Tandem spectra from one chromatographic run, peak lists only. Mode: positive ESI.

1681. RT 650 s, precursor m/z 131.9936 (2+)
90.056	999
87.056	38
114.066	25

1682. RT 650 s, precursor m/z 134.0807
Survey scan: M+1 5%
92.060	999
134.081	806
91.059	165
90.056	26

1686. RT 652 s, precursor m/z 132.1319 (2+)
90.056	999
87.056	34
114.067	22

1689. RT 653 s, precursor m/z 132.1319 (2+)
90.056	999
87.056	31
114.067	23

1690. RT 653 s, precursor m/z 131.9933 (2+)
90.056	999
87.056	34
114.067	24

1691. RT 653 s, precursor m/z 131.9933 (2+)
90.056	999
87.056	37
114.067	21

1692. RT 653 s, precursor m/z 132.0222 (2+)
90.056	999
87.056	35
114.067	21

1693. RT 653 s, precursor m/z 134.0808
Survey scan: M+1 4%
92.060	999
134.081	707
91.059	146

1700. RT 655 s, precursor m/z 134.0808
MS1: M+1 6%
92.060	999
134.081	722
91.059	161
90.056	20

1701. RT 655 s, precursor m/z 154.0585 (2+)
136.048	999
154.059	55
106.063	32
76.475	30
78.266	29
61.175	29
75.244	28
57.281	27

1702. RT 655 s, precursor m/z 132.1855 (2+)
90.055	999
87.056	41
114.067	23

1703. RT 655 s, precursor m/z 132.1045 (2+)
90.056	999
87.056	37
114.067	25

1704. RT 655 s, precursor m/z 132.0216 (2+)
90.056	999
87.056	34
114.066	22

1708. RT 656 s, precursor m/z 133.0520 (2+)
91.059	999
90.056	570
88.059	34
115.070	32

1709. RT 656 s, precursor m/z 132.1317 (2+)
90.056	999
87.056	42
114.067	24

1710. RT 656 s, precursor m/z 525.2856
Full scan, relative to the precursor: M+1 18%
132.077	999
263.146	791
90.056	284
394.216	94
216.266	48

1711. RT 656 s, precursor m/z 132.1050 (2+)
90.056	999
87.056	34
114.067	25

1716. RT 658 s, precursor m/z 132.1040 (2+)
90.056	999
87.056	37
114.066	24

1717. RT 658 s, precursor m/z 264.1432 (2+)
132.077	999
133.081	699
90.056	174
91.059	69
216.263	25

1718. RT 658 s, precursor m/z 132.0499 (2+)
90.056	999
87.056	37
114.067	26

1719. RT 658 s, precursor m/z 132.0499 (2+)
90.056	999
87.056	38
114.067	22

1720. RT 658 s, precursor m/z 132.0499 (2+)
90.056	999
87.056	38
114.067	22

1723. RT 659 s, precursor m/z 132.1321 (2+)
90.056	999
87.056	39
114.066	21

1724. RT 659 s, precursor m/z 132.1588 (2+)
90.056	999
87.056	34

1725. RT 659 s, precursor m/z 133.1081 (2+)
91.059	999
90.056	535
115.070	30
88.059	26

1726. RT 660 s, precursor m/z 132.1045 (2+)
90.056	999
87.056	39
114.067	25

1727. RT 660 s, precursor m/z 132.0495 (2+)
90.056	999
87.056	40
114.067	25

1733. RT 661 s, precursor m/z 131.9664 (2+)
90.056	999
87.056	31
114.067	25

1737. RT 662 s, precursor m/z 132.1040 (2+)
90.056	999
87.056	35
114.067	23

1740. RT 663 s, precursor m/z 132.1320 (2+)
90.056	999
87.056	30
114.067	27

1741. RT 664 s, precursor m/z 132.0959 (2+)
90.056	999
87.056	38
114.066	21

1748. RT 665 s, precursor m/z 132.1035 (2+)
90.056	999
87.056	39
114.066	20

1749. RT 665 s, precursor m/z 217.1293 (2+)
217.130	999
70.066	382
158.081	205
200.103	165
157.097	93
211.249	75
211.224	68
71.050	65
115.087	64
175.120	57
113.072	52
116.071	50
72.081	46
112.087	41
60.056	34
74.024	26
112.076	22
199.119	20
88.076	17
60.045	16
114.092	14
139.087	11
200.082	10
130.098	9
97.076	9

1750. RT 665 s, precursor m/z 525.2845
132.077	999
263.147	725
90.056	301
279.247	103
303.309	87

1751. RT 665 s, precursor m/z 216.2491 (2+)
115.399	999
186.936	968
66.109	904
54.807	828
114.870	824
188.446	821
65.163	798
50.175	787
121.931	780

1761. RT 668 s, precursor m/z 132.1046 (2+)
90.056	999
87.056	35

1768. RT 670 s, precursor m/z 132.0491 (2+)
90.056	999
87.056	36

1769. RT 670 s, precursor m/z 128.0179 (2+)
128.018	999
110.008	528
110.991	25
108.012	23
77.667	21
120.414	17

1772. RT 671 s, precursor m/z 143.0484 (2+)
126.022	999
157.080	573
69.737	365

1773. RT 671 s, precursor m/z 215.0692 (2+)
90.056	999
126.022	88
71.430	20
78.770	20

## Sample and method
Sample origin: Mus musculus
Mass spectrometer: Thermo Q Exactive HF hybrid Orbitrap
Strain: C57BL/6J
Material: Retina
Extract: 80% methanol
Time: postnatal day 10
Method: HILIC; SeQuant ZIC-pHILIC (150 x 2.1mm, 5um)
Health: hyperglycemia-associated retinopathy (phase I ROP model)
Treatment: streptozotocin 50 mg/kg/day i.p. P1-P9
Title: Postnatal hyperglycemia alters amino acid profile in retinas
